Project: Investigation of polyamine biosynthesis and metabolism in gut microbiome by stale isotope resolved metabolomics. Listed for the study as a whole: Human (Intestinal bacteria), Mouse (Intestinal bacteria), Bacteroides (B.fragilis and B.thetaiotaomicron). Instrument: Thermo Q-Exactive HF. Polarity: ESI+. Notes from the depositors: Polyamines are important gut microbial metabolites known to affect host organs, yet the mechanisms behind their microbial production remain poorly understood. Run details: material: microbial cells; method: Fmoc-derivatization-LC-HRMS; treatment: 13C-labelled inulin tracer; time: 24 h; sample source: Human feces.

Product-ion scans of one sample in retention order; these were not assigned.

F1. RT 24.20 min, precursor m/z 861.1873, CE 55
Mass = 76.0722; 97.6409; 107.4199; 147.1996; 204.5920; 336.7850; 389.6549
rel. int. = 100; 82; 76; 83; 74; 89; 94

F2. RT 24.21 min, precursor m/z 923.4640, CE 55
Mass = 69.9260; 127.0889; 354.8052; 678.3306; 789.3842
rel. int. = 61; 67; 68; 74; 100

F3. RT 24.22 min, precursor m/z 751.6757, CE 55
Mass = 70.9644; 88.9939; 235.2389; 340.2331; 449.0474
rel. int. = 81; 100; 92; 89; 96

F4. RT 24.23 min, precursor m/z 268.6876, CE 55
Mass = 50.2058; 51.3723; 100.6936; 118.9274; 123.9272; 197.8705
rel. int. = 67; 78; 80; 86; 84; 100

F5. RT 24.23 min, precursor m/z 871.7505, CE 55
Mass = 78.0504; 91.9866; 274.7773; 379.9797; 690.6458; 732.4601; 746.0455
rel. int. = 97; 96; 83; 95; 84; 86; 100

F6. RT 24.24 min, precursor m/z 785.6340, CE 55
Mass = 57.4556; 62.7161; 102.4066; 263.0763; 400.2531
rel. int. = 72; 87; 94; 100; 98

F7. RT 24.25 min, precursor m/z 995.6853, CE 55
Mass = 73.9405; 83.9377; 94.0963; 126.9337; 182.0614; 195.9967; 330.9160; 562.2289; 604.1959; 629.0834
rel. int. = 53; 62; 59; 68; 69; 83; 63; 64; 64; 100

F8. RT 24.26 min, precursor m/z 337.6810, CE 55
Mass = 60.2199; 65.5202; 80.8182; 111.5957; 119.4924; 143.1766; 156.1366; 241.0434
rel. int. = 69; 65; 69; 81; 73; 80; 100; 98

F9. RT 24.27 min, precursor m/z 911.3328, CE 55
Mass = 81.9599; 177.9370; 195.0130; 234.8131; 314.8768; 388.2042; 584.2517; 633.8031; 850.4392
rel. int. = 85; 82; 91; 82; 90; 94; 89; 100; 97

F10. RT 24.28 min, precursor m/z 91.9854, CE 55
Mass = 56.0261; 61.3263; 65.3564; 72.8608
rel. int. = 100; 85; 80; 87

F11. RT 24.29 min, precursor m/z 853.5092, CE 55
Mass = 297.7715; 580.5351; 581.7158; 698.8777
rel. int. = 85; 100; 87; 88

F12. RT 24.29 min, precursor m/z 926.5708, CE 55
Mass = 71.0621; 91.0691; 302.3010; 394.7954
rel. int. = 82; 80; 86; 100

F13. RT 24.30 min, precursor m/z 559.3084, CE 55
Mass = 77.9427; 160.1741; 166.9966; 219.2445; 546.4243
rel. int. = 93; 92; 78; 95; 100

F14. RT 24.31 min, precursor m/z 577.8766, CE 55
Mass = 131.0152; 174.7853; 182.8059; 495.6897; 544.3075
rel. int. = 94; 84; 88; 91; 100

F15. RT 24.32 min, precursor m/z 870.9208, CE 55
Mass = 62.1086; 69.9447; 114.6716; 120.3675; 122.6536; 176.5390; 187.6641; 270.6695; 464.7543; 735.4210
rel. int. = 74; 71; 79; 93; 82; 100; 85; 87; 90; 99

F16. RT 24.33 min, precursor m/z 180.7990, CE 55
Mass = 51.6042; 54.2468; 62.0220; 84.2028; 102.3165; 104.4765; 112.7939; 140.0139; 170.2234
rel. int. = 67; 76; 86; 92; 84; 81; 94; 100; 90

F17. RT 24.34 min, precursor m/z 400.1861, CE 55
Mass = 54.5928; 60.4057; 88.0395; 90.2639; 94.7797; 117.7720; 160.1159; 180.5370; 316.7127; 324.5318; 342.6157
rel. int. = 79; 67; 74; 83; 82; 67; 83; 83; 100; 98; 90

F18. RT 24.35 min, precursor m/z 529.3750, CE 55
Mass = 103.6787; 124.5000; 173.8813; 183.0905; 239.0327; 248.4560
rel. int. = 72; 73; 85; 82; 85; 100

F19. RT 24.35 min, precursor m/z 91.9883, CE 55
Mass = 57.0831; 57.1638; 61.2471; 62.5391; 63.7631; 70.7687; 74.6682
rel. int. = 92; 87; 92; 96; 100; 82; 86

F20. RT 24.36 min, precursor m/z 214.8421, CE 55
Mass = 55.0492; 80.0024; 154.9428; 200.1605
rel. int. = 100; 93; 91; 100

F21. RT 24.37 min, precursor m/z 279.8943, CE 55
Mass = 50.7116; 59.2210; 63.6318; 74.0424; 109.7574; 195.8454; 274.5404
rel. int. = 74; 100; 87; 88; 95; 93; 91

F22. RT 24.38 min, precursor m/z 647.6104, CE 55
Mass = 213.9144; 320.3359; 324.1793; 467.3473
rel. int. = 76; 86; 95; 100

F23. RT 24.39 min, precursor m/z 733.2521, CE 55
Mass = 75.9123; 113.9610; 148.1348; 211.8045; 297.3088
rel. int. = 84; 79; 94; 88; 100

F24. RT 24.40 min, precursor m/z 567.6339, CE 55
Mass = 62.0700; 78.0527; 84.0022; 85.0998; 90.9907; 459.0258
rel. int. = 69; 72; 78; 91; 79; 100

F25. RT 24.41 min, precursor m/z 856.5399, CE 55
Mass = 59.7502; 64.8202; 81.4301; 84.5819; 126.1863; 155.5810; 238.4160; 416.1464; 463.0530; 828.0691
rel. int. = 68; 73; 74; 78; 71; 90; 100; 95; 87; 100

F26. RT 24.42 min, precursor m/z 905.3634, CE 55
Mass = 81.9701; 86.6883; 89.2488; 89.2771; 97.6754; 99.7245; 106.0683; 155.2470
rel. int. = 86; 94; 82; 96; 90; 86; 98; 100

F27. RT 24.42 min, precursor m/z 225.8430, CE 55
Mass = 73.1496; 76.4378
rel. int. = 100; 94

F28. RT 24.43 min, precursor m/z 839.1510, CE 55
Mass = 246.0919; 285.9159; 539.3574; 694.1691
rel. int. = 89; 88; 100; 91

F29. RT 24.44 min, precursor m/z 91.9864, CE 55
Mass = 62.7377; 64.1770; 80.4265; 87.9587
rel. int. = 84; 81; 96; 100

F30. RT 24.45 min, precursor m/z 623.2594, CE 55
Mass = 58.5644; 78.9432; 198.4290; 220.4128; 232.9576; 269.9847
rel. int. = 72; 75; 100; 91; 96; 92

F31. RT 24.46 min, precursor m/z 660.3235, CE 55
Mass = 56.0756; 99.0319; 251.2076; 337.2818; 349.1794; 349.2625; 365.4358; 596.5686
rel. int. = 90; 83; 87; 80; 81; 87; 100; 93

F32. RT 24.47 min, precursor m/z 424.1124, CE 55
Mass = 194.9079; 206.2645; 305.0686; 307.1457
rel. int. = 93; 90; 100; 95

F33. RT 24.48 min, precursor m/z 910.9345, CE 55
Mass = 97.8990; 98.9543; 119.9871; 410.6858; 454.3424
rel. int. = 69; 61; 68; 100; 79

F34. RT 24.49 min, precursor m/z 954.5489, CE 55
Mass = 71.0530; 126.1294; 215.0756; 486.5173; 759.3914; 787.4575; 838.0467
rel. int. = 79; 79; 81; 88; 83; 87; 100

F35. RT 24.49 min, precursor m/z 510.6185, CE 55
Mass = 70.6336; 94.6041; 96.3309; 129.2895; 149.3203; 182.1186
rel. int. = 88; 93; 85; 100; 94; 87

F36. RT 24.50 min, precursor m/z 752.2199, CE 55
Mass = 63.0390; 71.4823; 78.1124; 89.4018; 97.6505; 105.8221; 106.7182; 149.5331
rel. int. = 76; 90; 85; 89; 100; 84; 87; 84

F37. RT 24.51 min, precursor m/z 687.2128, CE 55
Mass = 107.0608; 147.0497; 335.8467; 507.0502
rel. int. = 88; 91; 100; 93

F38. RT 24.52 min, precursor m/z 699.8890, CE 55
Mass = 220.2140; 300.2415; 303.6886; 353.9345; 394.8843; 420.3812; 475.7262; 499.0443
rel. int. = 81; 100; 85; 99; 83; 78; 93; 85

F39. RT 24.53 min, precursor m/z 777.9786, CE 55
Mass = 55.4429; 58.9368; 72.8728; 90.4769; 125.0409; 363.6134
rel. int. = 67; 74; 93; 79; 83; 100

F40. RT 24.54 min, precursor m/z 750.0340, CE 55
Mass = 63.7655; 65.2721; 78.9220; 109.3129; 114.2233; 132.5987; 204.4057; 340.1188; 548.8698
rel. int. = 78; 85; 80; 100; 96; 82; 98; 98; 86

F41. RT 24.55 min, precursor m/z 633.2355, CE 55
Mass = 64.9369; 72.0624; 104.8932; 143.0495; 205.2267; 390.6757; 435.2542; 462.7101; 545.5515
rel. int. = 69; 64; 63; 73; 69; 72; 100; 77; 78

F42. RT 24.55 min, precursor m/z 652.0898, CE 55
Mass = 100.0088; 150.0124; 177.9692; 214.8733; 630.1173
rel. int. = 96; 90; 87; 92; 100

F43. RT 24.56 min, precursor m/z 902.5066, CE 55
Mass = 63.8797; 75.5452; 118.3852; 139.6283; 146.9075; 235.5378; 732.2150; 793.6192
rel. int. = 67; 66; 66; 72; 80; 67; 80; 100

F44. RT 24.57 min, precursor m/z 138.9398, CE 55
Mass = 56.1141; 60.2044; 77.7632; 107.3923; 134.6605; 135.5107
rel. int. = 92; 87; 85; 100; 96; 90

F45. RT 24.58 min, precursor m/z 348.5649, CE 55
Mass = 71.4472; 86.3647; 269.5918
rel. int. = 81; 86; 100

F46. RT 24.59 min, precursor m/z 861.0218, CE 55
Mass = 84.9545; 99.1224; 112.1480; 151.9821; 361.3602; 624.3514
rel. int. = 81; 74; 85; 85; 100; 91

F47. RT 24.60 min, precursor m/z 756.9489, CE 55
Mass = 57.9747; 119.9696; 202.9337; 299.3239; 551.3264
rel. int. = 86; 86; 89; 95; 100

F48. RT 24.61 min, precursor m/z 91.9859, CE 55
Mass = 50.9068; 54.8382; 64.5499; 65.0868; 69.6356; 79.9291; 84.5598; 87.3395
rel. int. = 81; 74; 89; 81; 70; 82; 87; 100

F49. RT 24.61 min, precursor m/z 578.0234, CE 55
Mass = 115.0205; 148.0769; 320.3885; 409.9040; 462.2958
rel. int. = 83; 100; 99; 88; 90

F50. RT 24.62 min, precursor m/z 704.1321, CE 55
Mass = 73.9178; 134.9808; 147.9446; 158.8441; 181.1112; 306.2783; 530.6089; 609.0450
rel. int. = 95; 84; 86; 80; 81; 85; 100; 97

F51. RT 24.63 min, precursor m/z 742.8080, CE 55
Mass = 58.0694; 113.8758; 119.8548; 208.8714; 238.1208; 296.0013; 307.0905
rel. int. = 69; 75; 86; 76; 100; 86; 90

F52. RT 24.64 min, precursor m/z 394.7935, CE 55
Mass = 94.2939; 101.2473; 105.5355; 145.7956
rel. int. = 82; 100; 100; 95

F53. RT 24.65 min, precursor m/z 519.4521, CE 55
Mass = 96.7255; 168.1410; 173.1750; 210.6499; 482.8099
rel. int. = 77; 81; 100; 78; 74

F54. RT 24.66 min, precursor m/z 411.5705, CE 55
Mass = 51.6224; 51.7430; 56.9962; 67.6698; 67.6741; 69.8411; 100.2403; 120.1684; 352.3232
rel. int. = 71; 58; 71; 71; 66; 75; 93; 72; 100

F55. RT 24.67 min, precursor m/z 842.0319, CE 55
Mass = 160.2092; 174.1120; 274.3083; 282.7278; 338.3587; 466.9290; 546.0975
rel. int. = 90; 85; 100; 75; 84; 89; 81

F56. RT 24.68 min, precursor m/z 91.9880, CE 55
Mass = 65.0286; 87.3215
rel. int. = 93; 100

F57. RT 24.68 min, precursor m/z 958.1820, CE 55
Mass = 68.7199; 70.3209; 84.6769; 123.5106; 328.0076
rel. int. = 91; 87; 89; 91; 100

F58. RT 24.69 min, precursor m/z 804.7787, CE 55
Mass = 73.4216; 83.3472; 151.8601; 718.3976
rel. int. = 75; 81; 91; 100

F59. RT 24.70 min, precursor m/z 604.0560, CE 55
Mass = 63.7549; 66.9033; 69.3615; 172.0560; 470.9879
rel. int. = 79; 72; 72; 100; 94

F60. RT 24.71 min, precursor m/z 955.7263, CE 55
Mass = 81.9207; 145.8928; 161.8192; 403.3393; 433.3542; 500.8899; 530.9775; 656.5304; 694.0802; 937.7426
rel. int. = 64; 64; 67; 63; 76; 63; 68; 69; 100; 73
